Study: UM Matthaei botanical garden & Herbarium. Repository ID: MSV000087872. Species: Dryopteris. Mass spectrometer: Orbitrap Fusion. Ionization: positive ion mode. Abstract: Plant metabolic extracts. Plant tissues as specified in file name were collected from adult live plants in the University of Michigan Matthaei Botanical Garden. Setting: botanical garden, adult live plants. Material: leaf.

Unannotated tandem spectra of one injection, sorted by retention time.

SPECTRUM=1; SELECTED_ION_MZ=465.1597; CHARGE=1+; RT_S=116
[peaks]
185.0412|10 241.1036|13 303.0526|111 303.1045|701 321.1130|9 347.0940|14
403.1566|26 465.1568|999
$$$$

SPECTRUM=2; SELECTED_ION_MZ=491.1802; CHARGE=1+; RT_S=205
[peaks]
51.0123|20 61.0727|22 82.9110|45 158.9958|48 248.7519|27 265.1113|173
283.1205|75 307.1212|951 307.1564|48 325.1320|385 334.9131|54 334.9474|79
334.9842|43 335.0581|28 427.1654|130 443.2803|31 445.1738|980 470.5728|27
491.1789|999
$$$$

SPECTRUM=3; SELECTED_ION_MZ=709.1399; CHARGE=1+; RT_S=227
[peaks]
82.9066|72 100.0380|52 104.0102|48 117.0260|47 155.0335|271 179.0336|959
197.0441|999 221.0437|411 255.0283|211 287.0543|63 334.7842|70 334.8260|117
334.8633|108 355.0462|85 385.4083|56 391.0438|123 423.0584|60 446.3211|63
451.0663|193 594.2682|60 600.8520|58 645.8975|67
$$$$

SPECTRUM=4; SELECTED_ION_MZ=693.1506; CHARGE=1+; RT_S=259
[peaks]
123.0440|634 147.0853|21 152.8499|17 155.0334|40 163.0385|47 178.2272|18
179.0336|999 197.0443|143 221.0238|31 221.0441|377 231.0295|19 239.0544|34
245.0441|44 259.0587|24 261.0395|69 273.0391|26 285.0388|245 287.0537|91
288.0579|23 297.0388|49 303.0497|359 315.0500|126 327.0486|106 351.0493|37
377.0663|64 391.0819|71 393.0594|52 437.0848|57 452.0686|22 455.0969|70
479.0597|65 497.0705|76 674.0002|24 693.1403|42
$$$$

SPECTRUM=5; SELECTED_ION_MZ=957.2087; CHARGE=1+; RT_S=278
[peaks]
208.2259|21 271.0347|22 271.0594|120 287.0543|353 297.0385|156 315.0497|199
327.0478|26 329.0600|26 334.8621|41 334.8983|54 449.0858|401 467.0965|999
615.0701|23 670.4500|38 671.1604|30 746.2068|35 793.0887|25
$$$$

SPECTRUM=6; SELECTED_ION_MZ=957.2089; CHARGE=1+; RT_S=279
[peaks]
68.9158|22 101.0031|23 231.9070|27 232.9869|27 271.0592|95 282.7547|28
287.0546|300 287.9721|25 297.0387|99 315.0478|131 407.3943|30 449.0859|361
467.0965|999 674.2701|34 684.4878|29 807.9859|29 826.0563|28
$$$$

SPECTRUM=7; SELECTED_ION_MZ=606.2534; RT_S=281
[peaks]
137.0594|197 149.0600|46 153.0547|59 161.0593|352 162.0670|40 179.0697|50
195.0647|113 203.0699|871 209.0793|38 221.0806|999 233.0802|332 285.1115|79
297.1122|104 309.1118|119 315.1222|72 321.1115|50 322.1201|73 325.1067|54
327.1202|59 339.1226|88 340.1312|134 341.1027|55 343.1179|252 351.1217|191
355.1169|110 358.1398|42 369.1314|241 381.1333|91 407.1665|37 475.1756|73
487.1747|56 493.1839|75 505.1875|85 520.0244|42 535.1954|65 588.2493|45
$$$$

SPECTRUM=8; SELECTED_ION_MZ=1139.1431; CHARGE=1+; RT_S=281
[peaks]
261.0269|37 286.1622|31 303.0490|446 341.0005|87 359.0077|55 377.0171|538
395.0287|128 401.0163|118 409.7724|32 415.0378|37 419.0295|209 424.0820|28
427.0365|30 433.0462|38 437.0382|43 443.0288|81 445.0435|46 455.0238|48
461.0344|53 473.0382|91 485.0373|126 503.0488|528 503.1161|54 521.0585|235
527.0488|999 545.0604|328 557.5444|33 563.0674|72 579.9774|35 589.0545|119
643.0361|89 661.0489|116 747.3306|38 847.0998|461 1043.1382|32 1051.1711|63
$$$$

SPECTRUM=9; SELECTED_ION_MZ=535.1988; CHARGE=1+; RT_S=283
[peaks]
84.8793|19 85.0291|56 127.0389|30 137.0593|127 153.0533|22 161.0595|171
191.0698|22 203.0700|999 211.0963|117 215.0699|43 221.0808|178 223.0961|48
233.0807|221 235.0959|197 253.1069|206 267.1074|22 277.1072|194 285.1119|33
287.0552|280 287.1248|75 289.1075|104 297.1133|34 301.1057|40 319.1174|80
321.1117|32 337.1300|95 351.1211|50 355.1383|43 363.1220|49 369.1347|24
373.1505|26 381.1335|40 432.1740|23 475.1736|40 487.1750|27 505.1863|48
$$$$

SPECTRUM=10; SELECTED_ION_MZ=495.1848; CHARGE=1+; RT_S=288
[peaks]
82.9040|28 86.0969|28 88.8714|18 181.9766|23 193.0494|23 271.0418|40
289.0520|67 318.6585|21 334.8932|27 391.1731|26 409.1810|69 451.1926|216
477.1562|38 495.1830|999
$$$$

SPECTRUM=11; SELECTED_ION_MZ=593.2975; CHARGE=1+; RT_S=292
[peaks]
71.0145|17 99.0807|95 109.1015|42 111.0843|21 261.0858|179 287.0555|45
287.1019|302 291.0837|96 315.2319|109 325.1042|270 382.2146|26 395.2940|52
398.1700|269 408.1913|351 408.2434|29 412.2210|35 413.3044|356 424.1858|271
431.3142|32 438.2018|999 593.2948|82
$$$$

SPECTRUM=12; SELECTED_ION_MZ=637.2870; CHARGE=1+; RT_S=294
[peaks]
110.0338|11 127.0392|15 164.0700|68 181.0984|12 191.0814|12 236.9682|12
261.0870|43 263.1037|26 287.1025|25 301.1210|16 305.1123|172 307.1302|15
313.0818|26 319.1278|16 331.0923|28 398.1703|75 406.1731|14 408.1932|77
426.1107|14 426.2047|68 434.1703|36 438.2017|22 442.1987|15 444.2096|17
452.1816|480 456.2143|54 462.1683|13 468.1746|51 470.1902|34 474.2256|16
482.1918|999 571.2586|17 589.2653|140 607.2778|56 619.2745|45 637.2912|66
$$$$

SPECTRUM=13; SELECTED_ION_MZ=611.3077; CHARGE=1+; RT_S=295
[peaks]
55.9616|24 130.0632|30 137.0595|31 163.0388|74 246.9650|29 261.0851|40
261.1249|52 287.0551|52 287.1014|107 287.1385|122 351.1212|45 398.1688|67
408.1919|115 424.1837|40 438.2017|999 456.2111|47 545.2756|61 575.2858|895
593.2960|90 611.3050|69
$$$$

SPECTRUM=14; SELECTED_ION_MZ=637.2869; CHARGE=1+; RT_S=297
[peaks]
140.0702|44 164.0704|376 181.0968|219 191.0809|149 245.0918|46 248.0916|77
261.0865|112 263.1026|154 272.0917|61 287.1022|135 289.0816|99 301.1183|63
305.1127|999 307.1283|123 313.0806|83 319.1286|56 331.0909|45 333.1068|77
398.1703|67 408.1971|51 424.1856|80 426.2045|456 434.1699|85 438.1998|121
444.2126|350 450.1618|144 452.1809|856 468.1739|177 470.1917|311 482.1926|130
543.2587|57 571.2562|108 589.2647|774 607.2756|373 619.2748|98 637.2797|46
$$$$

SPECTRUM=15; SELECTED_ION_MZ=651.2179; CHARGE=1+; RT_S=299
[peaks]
123.0442|35 138.0917|14 235.1071|14 259.1431|40 275.1385|18 285.1230|38
289.0804|11 303.1336|999 305.1127|20 369.1461|13 455.1815|53 459.1173|31
468.1750|19 482.1923|30 493.1595|30 499.1680|17 505.1230|29 511.1717|16
514.1813|114 569.1907|46 587.2079|10 597.1852|14 615.1946|41 633.2096|32
$$$$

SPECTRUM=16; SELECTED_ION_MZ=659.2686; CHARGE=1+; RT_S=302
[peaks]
362.1125|54 363.1192|94 391.4451|38 448.1466|999 478.2968|41 490.1589|72
491.1661|484 492.1737|987 629.2562|336 659.2681|720
$$$$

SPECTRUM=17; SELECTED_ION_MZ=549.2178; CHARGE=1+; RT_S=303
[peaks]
85.0289|80 249.1115|142 261.1119|200 267.1223|112 273.1115|194 275.0906|86
277.1059|123 279.1225|391 291.1221|448 301.0707|68 303.1222|710 315.1221|646
327.1223|208 329.1369|91 333.1329|780 339.1227|165 343.1169|110 345.1328|999
357.1328|807 363.1438|369 369.1316|637 375.1434|370 379.1412|82 381.1574|832
393.1546|257 399.1431|519 411.1419|356 417.1535|344 423.1433|190 429.1534|417
435.1650|238 441.1532|204 447.1645|421 459.1636|262 477.1752|196 495.1846|158
$$$$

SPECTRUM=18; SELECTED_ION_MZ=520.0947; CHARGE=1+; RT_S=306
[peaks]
82.9180|12 137.0595|17 256.7140|15 270.1406|13 277.2151|15 311.1264|30
334.9152|17 369.0996|26 381.1021|15 387.1106|60 395.9184|14 399.1107|118
405.1217|71 417.1215|166 435.1317|41 456.3340|14 465.0499|37 479.0686|349
497.0782|999 515.0876|33 520.0944|56
$$$$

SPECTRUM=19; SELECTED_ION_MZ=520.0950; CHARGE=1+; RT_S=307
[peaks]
113.0841|13 127.1115|20 137.0597|21 165.1288|14 201.1632|29 243.2101|18
261.2213|38 287.2362|73 305.2479|94 311.1266|47 323.2559|33 325.1424|31
363.9500|14 381.0996|20 385.0927|18 387.1108|51 397.0950|17 399.1086|128
405.1215|120 417.1205|190 435.1312|39 465.0528|55 479.0048|13 479.0677|365
479.1823|35 497.0784|999 520.0939|48
$$$$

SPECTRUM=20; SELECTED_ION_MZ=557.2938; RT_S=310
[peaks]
79.8881|8 105.1183|7 127.0002|9 167.0314|9 227.0523|18 240.1619|12
271.0407|40 309.0374|50 333.2396|14 395.2398|637 471.0879|15 513.0990|54
513.1710|23 557.2923|999
$$$$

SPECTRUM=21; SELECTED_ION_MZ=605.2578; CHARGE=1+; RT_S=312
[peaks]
60.8951|34 82.9119|52 106.0372|43 150.9899|42 214.1463|82 235.2060|77
278.0529|52 309.2417|111 327.2520|210 334.9334|81 334.9678|63 423.2141|71
501.5082|53 529.3312|54 561.2654|137 587.2487|71 605.2547|999
$$$$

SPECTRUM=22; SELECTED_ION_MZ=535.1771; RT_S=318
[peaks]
85.0289|56 97.0286|22 99.0441|20 105.0182|17 109.0285|29 127.0390|87
145.0496|33 159.0286|34 203.0701|17 221.0802|22 227.0522|65 231.0497|26
271.0414|112 287.0546|999 287.1231|28 334.9342|18 334.9689|12 373.1971|22
449.1788|23 491.1884|43 517.1761|15 535.1783|624
$$$$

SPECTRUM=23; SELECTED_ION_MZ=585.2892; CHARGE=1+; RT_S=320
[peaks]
109.1014|38 221.1149|151 334.9196|71 334.9556|90 334.9900|36 387.1588|52
423.2349|963 474.7943|37 585.2843|999
$$$$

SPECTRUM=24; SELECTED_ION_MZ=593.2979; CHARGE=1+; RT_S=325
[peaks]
152.1144|47 203.1354|54 261.1230|117 264.1687|61 285.1220|276 346.8848|47
398.1727|63 408.1922|192 422.2084|57 433.7286|47 438.2018|999 523.4180|43
575.2847|561
$$$$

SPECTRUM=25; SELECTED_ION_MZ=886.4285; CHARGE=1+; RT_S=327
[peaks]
104.9003|69 140.9269|66 227.1280|218 283.1539|999 301.1645|213 509.2754|834
527.2837|344 865.9894|92
$$$$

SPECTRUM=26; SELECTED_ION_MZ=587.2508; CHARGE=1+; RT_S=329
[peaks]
82.9191|100 301.1186|87 334.9398|173 334.9743|174 400.9821|80 406.1752|477
422.1696|115 424.1866|607 426.1963|80 432.1551|348 450.1649|999 452.1800|299
$$$$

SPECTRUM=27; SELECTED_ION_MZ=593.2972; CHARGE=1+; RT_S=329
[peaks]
149.8679|46 235.1073|219 248.1592|54 261.1230|757 392.1411|65 398.1696|543
422.7106|65 424.1868|368 430.2321|171 436.1841|71 545.2766|621 575.2856|999
593.2980|599
$$$$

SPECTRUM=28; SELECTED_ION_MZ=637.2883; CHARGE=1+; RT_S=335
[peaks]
57.9806|56 88.9653|50 164.0699|150 194.9280|58 219.9260|62 235.1073|158
305.1124|999 396.1910|84 398.1675|340 400.1835|92 426.2021|466 444.2142|194
450.1652|108 452.1832|90 461.5356|58 468.1759|341 487.3158|69 589.2691|114
593.2581|117 607.2846|76 612.5889|64 619.2469|99 637.2897|406
$$$$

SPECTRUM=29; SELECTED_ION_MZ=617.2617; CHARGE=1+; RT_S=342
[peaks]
64.0893|13 73.0290|30 97.0287|34 115.0391|43 125.0878|14 143.1502|15
145.0492|19 154.8320|19 162.0549|20 190.2141|18 248.1728|19 259.1720|15
260.2093|26 271.0603|91 287.2016|42 288.2039|53 291.1525|18 305.2111|85
306.2133|132 380.6614|19 382.2117|217 408.1936|21 426.2017|999 452.1823|44
456.2127|566 464.1799|24 482.1933|24 586.2437|19 587.2496|578 617.2598|770
$$$$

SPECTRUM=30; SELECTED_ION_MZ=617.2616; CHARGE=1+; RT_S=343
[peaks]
53.0647|14 115.0386|39 133.0492|22 145.0992|18 162.0543|34 180.0864|18
271.0589|123 272.9708|22 274.7935|19 287.2018|32 288.2031|36 305.2101|49
306.2130|90 380.1966|26 382.2104|230 390.2720|22 426.2015|999 452.1820|48
456.2123|517 464.1798|22 482.1912|26 555.1230|26 587.2495|602 617.2594|927
$$$$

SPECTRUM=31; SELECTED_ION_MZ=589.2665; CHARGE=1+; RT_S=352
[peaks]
141.9906|19 206.0343|22 206.8545|25 426.2019|999 452.1835|103 583.0983|27
589.2653|340
$$$$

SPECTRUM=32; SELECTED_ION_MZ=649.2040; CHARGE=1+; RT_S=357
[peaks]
50.9456|63 82.9208|115 90.0813|66 152.0340|83 224.8185|72 266.1765|78
273.1268|85 283.1101|83 283.1829|77 289.1203|76 301.1182|999 314.0682|73
335.0133|360 340.0451|152 380.7448|72 387.3664|83 479.1472|110 492.0923|441
510.1028|143 526.3989|105 606.1021|89 631.1926|253
$$$$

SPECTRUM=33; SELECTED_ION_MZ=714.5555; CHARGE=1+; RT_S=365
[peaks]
55.9191|23 64.0152|26 81.0705|38 82.8691|29 82.9159|52 95.0857|44
121.1013|34 127.0412|30 233.2280|51 250.2537|64 262.2245|52 262.2527|999
272.2583|93 280.2635|55 323.9935|36 335.0183|106 335.0774|52 341.2288|30
516.4767|190 533.0123|34 534.4864|186 573.4881|243 696.5413|43
$$$$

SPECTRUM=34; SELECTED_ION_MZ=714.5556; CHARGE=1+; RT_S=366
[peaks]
85.1121|29 95.0861|56 130.9151|31 149.0541|34 233.2269|63 246.0325|28
250.2527|76 262.2527|999 272.2588|56 280.2633|68 332.2564|30 334.9792|42
335.0160|133 335.0905|36 396.2269|31 516.4753|226 518.4896|56 534.4869|161
573.4882|196 696.5345|56 711.4888|35
$$$$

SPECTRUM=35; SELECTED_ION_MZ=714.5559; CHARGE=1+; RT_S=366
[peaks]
69.9219|27 78.1011|27 95.0860|74 97.1020|33 121.1014|39 233.2270|42
250.2526|98 262.2247|50 262.2525|999 280.2637|103 307.7096|35 334.9927|39
335.0305|107 370.4041|37 504.4765|54 516.4765|247 518.4937|58 534.4885|108
550.1208|36 573.4870|216 696.5322|50
$$$$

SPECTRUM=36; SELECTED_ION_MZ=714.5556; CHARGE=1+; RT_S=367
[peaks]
57.0707|28 82.9112|28 93.0704|38 95.0860|39 97.0757|33 107.0858|34
109.1017|40 121.1013|46 133.1013|28 245.2257|59 250.2522|85 253.8536|29
258.0537|33 262.2527|999 271.7623|41 272.2586|41 280.2632|90 334.9950|38
335.0339|127 513.1655|31 516.4778|243 518.4960|44 534.4861|100 552.1014|32
573.4863|195
$$$$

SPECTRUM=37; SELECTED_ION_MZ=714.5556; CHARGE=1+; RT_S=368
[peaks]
57.0250|27 67.0549|32 83.0860|37 107.0859|40 121.1013|54 167.9112|32
188.7704|31 203.9302|30 227.9587|30 233.2266|67 245.2270|39 250.2520|56
262.2528|999 265.8429|32 272.2589|72 280.2627|116 345.3730|38 516.4794|253
518.4908|81 534.4883|100 536.7162|37 573.4868|195 673.9608|53 696.5353|40
$$$$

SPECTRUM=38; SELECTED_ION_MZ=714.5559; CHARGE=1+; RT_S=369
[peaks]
56.9669|24 57.0708|24 79.8731|26 81.0704|32 95.0859|29 121.1015|48
135.1158|32 233.2280|51 245.2262|57 250.2519|48 251.0453|34 262.2245|52
262.2525|999 272.2585|97 280.2641|95 335.0071|112 335.0729|36 406.8245|33
504.4759|69 508.0819|33 516.4793|242 518.4888|35 534.4888|166 561.3401|35
561.7043|31 573.4882|229 679.2217|33 697.0803|31
$$$$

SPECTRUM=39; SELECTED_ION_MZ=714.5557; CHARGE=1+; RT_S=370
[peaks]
55.9147|25 67.0551|34 70.9732|26 77.9915|27 81.0750|27 93.0702|40
95.0856|40 97.1017|30 109.1017|30 129.8534|28 233.2257|37 245.2252|44
250.2524|89 262.2527|999 272.2575|45 280.2630|64 290.2814|33 335.0126|79
335.0494|55 335.1325|29 460.5038|30 504.4774|44 516.4792|295 518.4922|48
534.4887|121 573.4875|251
$$$$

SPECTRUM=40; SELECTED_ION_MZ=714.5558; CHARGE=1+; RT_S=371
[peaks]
57.0707|33 69.0706|23 82.9030|24 93.0702|32 94.0657|25 95.0857|34
99.9265|24 121.1013|57 135.1164|33 233.2256|42 245.2259|59 250.2532|78
262.2526|999 272.2581|62 273.7777|25 280.2630|78 335.0212|103 467.6924|27
504.4814|42 516.4765|190 518.4922|53 534.4851|138 573.4902|230 662.2310|29
696.5407|49
$$$$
